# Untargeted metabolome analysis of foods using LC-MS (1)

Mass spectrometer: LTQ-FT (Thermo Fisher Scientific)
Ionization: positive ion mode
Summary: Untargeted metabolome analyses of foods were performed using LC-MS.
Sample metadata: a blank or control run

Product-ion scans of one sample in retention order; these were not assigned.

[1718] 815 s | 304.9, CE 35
mzs: [289.7, 287.2, 284.1, 281.7, 276.7, 263.8, 258.8]
intensities: [31, 29, 24, 126, 104, 999, 516]

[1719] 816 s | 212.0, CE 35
mzs: [194.2, 191.2, 181.8, 170.9, 156.2, 154.8, 146.9, 131.8]
intensities: [120, 36, 26, 999, 23, 26, 25, 21]

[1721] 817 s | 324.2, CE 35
mzs: [268.2, 212.1]
intensities: [999, 30]

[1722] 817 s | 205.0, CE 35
mzs: [187.2, 184.5, 176.7, 172.9, 164.1, 162.8, 161.2, 158.9, 150.9]
intensities: [448, 265, 251, 739, 116, 78, 92, 999, 258]

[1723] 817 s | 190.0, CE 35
mzs: [175.7, 172.0, 169.0, 158.0, 148.9, 147.9, 144.9]
intensities: [40, 75, 39, 999, 56, 28, 36]

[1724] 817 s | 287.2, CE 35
mzs: [277.9, 272.1, 268.9, 267.2, 266.6, 263.5, 250.7, 247.0, 246.1, 228.8, 198.6, 89.6]
intensities: [414, 195, 360, 529, 258, 185, 217, 122, 999, 247, 278, 122]

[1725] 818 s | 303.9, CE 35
mzs: [285.2, 280.7, 262.8, 218.9]
intensities: [28, 287, 999, 32]

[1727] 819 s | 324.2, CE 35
mzs: [268.1, 212.1]
intensities: [999, 21]

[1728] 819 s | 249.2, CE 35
mzs: [236.7, 231.1, 220.8, 219.0, 216.8, 204.5, 202.8, 193.2, 176.5, 174.9, 173.0, 172.4, 158.9, 157.2, 116.9, 114.8, 100.9]
intensities: [23, 92, 69, 37, 23, 48, 65, 46, 25, 94, 999, 187, 76, 23, 70, 303, 34]

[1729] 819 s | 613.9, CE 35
mzs: [596.1, 584.8, 549.4, 485.1]
intensities: [580, 260, 999, 390]

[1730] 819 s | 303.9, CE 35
mzs: [280.7, 262.8, 218.7]
intensities: [203, 999, 23]

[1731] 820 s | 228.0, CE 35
mzs: [210.1, 209.2, 186.9]
intensities: [45, 34, 999]

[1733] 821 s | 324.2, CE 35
mzs: [268.2]
intensities: [999]

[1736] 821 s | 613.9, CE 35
mzs: [597.9, 591.6, 590.8, 585.1, 573.1, 572.3, 568.2, 523.0, 423.2, 356.4, 333.5, 263.3, 222.0, 192.3, 174.2]
intensities: [295, 592, 147, 306, 303, 385, 999, 159, 329, 672, 102, 101, 215, 216, 124]

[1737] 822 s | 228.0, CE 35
mzs: [210.3, 207.5, 204.7, 186.9]
intensities: [25, 26, 32, 999]

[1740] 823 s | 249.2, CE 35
mzs: [231.0, 228.9, 220.9, 208.0, 203.1, 193.1, 190.9, 175.0, 172.9, 158.9, 116.9, 114.9, 100.9]
intensities: [160, 22, 32, 42, 64, 23, 36, 35, 999, 40, 67, 217, 32]

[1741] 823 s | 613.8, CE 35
mzs: [596.0, 581.9, 571.2, 556.0, 552.1, 469.2, 275.7]
intensities: [472, 999, 788, 771, 209, 174, 870]

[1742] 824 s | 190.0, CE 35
mzs: [172.0, 158.0, 148.9, 148.1, 134.0, 129.0, 81.0]
intensities: [122, 999, 115, 46, 36, 39, 45]

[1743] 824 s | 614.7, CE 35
mzs: [596.9, 585.4, 578.1, 569.1, 355.6]
intensities: [410, 999, 506, 132, 325]

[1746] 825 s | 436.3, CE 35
mzs: [419.2, 418.2, 404.6, 391.9, 391.1, 332.6, 278.9, 259.7]
intensities: [29, 106, 29, 46, 999, 42, 23, 24]

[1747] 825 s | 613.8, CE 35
mzs: [614.1, 596.1, 567.5, 540.8, 488.8]
intensities: [865, 457, 459, 999, 156]

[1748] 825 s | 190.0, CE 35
mzs: [172.9, 166.3, 158.0, 148.9]
intensities: [32, 36, 999, 95]

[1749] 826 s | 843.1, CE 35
mzs: [619.2]
intensities: [999]

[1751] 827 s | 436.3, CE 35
mzs: [391.0, 261.0]
intensities: [999, 33]

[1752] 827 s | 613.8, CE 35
mzs: [599.7, 592.9, 584.9, 571.1, 568.9, 554.8, 541.7]
intensities: [398, 999, 462, 197, 450, 550, 269]

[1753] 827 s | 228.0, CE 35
mzs: [210.5, 191.4, 186.9, 181.1, 156.6, 117.6, 93.2]
intensities: [92, 47, 999, 38, 34, 29, 40]

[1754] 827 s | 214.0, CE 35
mzs: [200.9, 197.2, 187.1, 183.0, 173.9, 172.8, 169.0, 137.2, 129.0]
intensities: [21, 155, 76, 324, 999, 361, 47, 20, 27]

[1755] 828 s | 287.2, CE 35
mzs: [277.9, 269.0, 250.2, 246.0, 231.3, 224.9, 223.6, 213.5, 198.9, 161.2]
intensities: [139, 193, 427, 524, 255, 999, 374, 224, 128, 163]

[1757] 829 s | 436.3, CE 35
mzs: [422.2, 419.0, 413.3, 400.9, 394.8, 391.1, 390.4, 365.5, 261.0, 260.0]
intensities: [41, 45, 28, 30, 36, 999, 118, 20, 29, 31]

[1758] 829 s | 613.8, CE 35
mzs: [370.9, 338.5]
intensities: [238, 999]

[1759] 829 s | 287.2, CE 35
mzs: [272.7, 271.0, 270.1, 269.0, 266.1, 263.8, 259.2, 256.8, 247.0, 245.8, 242.1, 229.2, 228.2, 224.9, 223.1, 219.2, 217.0, 214.2, 212.9, 211.1, 207.3, 199.0, 185.0, 183.1, 175.1, 163.0, 161.0, 124.6]
intensities: [65, 56, 66, 999, 94, 71, 188, 39, 70, 836, 85, 106, 52, 319, 257, 49, 83, 246, 40, 82, 36, 149, 42, 75, 91, 78, 126, 36]

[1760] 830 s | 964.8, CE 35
mzs: [945.8, 755.6]
intensities: [999, 175]

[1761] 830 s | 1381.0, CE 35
mzs: [1207.6, 1080.4, 943.3, 898.8, 407.4]
intensities: [375, 673, 933, 999, 506]

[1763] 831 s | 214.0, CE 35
mzs: [172.8]
intensities: [999]

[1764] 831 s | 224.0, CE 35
mzs: [217.1, 207.1, 205.8, 203.8, 201.1, 200.4, 182.9, 178.1, 177.1]
intensities: [50, 308, 27, 60, 33, 47, 999, 29, 45]

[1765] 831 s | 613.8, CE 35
mzs: [613.7, 604.7, 588.3, 587.7, 584.6, 568.8, 567.9, 556.8, 537.8, 530.3, 389.5, 370.7]
intensities: [287, 162, 400, 517, 999, 878, 699, 179, 197, 595, 668, 471]

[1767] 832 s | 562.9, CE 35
mzs: [494.7]
intensities: [999]

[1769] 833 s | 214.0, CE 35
mzs: [195.8, 172.8]
intensities: [24, 999]

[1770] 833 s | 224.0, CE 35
mzs: [207.1, 206.0, 203.5, 200.7, 193.0, 191.5, 182.9, 178.1]
intensities: [408, 27, 62, 23, 41, 39, 999, 23]

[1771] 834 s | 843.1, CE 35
mzs: [843.4, 827.0, 785.7, 715.7, 414.5]
intensities: [605, 525, 999, 745, 286]

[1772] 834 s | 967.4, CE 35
mzs: [949.2, 941.5, 937.7]
intensities: [356, 999, 703]

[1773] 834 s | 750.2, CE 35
mzs: [597.7, 387.3, 255.7]
intensities: [648, 999, 826]

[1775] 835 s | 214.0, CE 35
mzs: [172.9, 157.9]
intensities: [999, 21]

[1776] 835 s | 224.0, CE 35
mzs: [207.1, 205.9, 200.9, 200.3, 192.1, 182.9, 178.0, 177.1]
intensities: [264, 134, 95, 40, 87, 999, 276, 40]

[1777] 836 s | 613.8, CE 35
mzs: [599.9, 574.3, 572.7, 356.6, 198.8]
intensities: [999, 327, 291, 107, 315]

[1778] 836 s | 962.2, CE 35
mzs: [945.1, 934.5, 918.5, 782.8, 773.7, 718.4, 467.9]
intensities: [156, 212, 265, 999, 293, 98, 98]

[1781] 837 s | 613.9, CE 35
mzs: [596.0, 586.6, 573.9, 568.9, 563.7, 523.0, 495.0, 468.2]
intensities: [876, 193, 413, 500, 412, 720, 999, 766]

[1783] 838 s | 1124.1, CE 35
mzs: [991.5, 892.3, 781.0, 317.3]
intensities: [527, 999, 526, 241]

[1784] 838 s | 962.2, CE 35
mzs: [962.4, 956.7, 953.1, 944.2, 597.3, 450.1]
intensities: [501, 280, 999, 952, 948, 377]

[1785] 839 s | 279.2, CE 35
mzs: [269.0, 261.2, 243.3, 237.4, 204.9, 167.1, 161.1, 149.0, 88.8]
intensities: [47, 78, 55, 74, 999, 213, 77, 86, 61]

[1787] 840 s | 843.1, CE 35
mzs: [825.5, 821.0, 766.8, 699.8]
intensities: [999, 773, 387, 204]
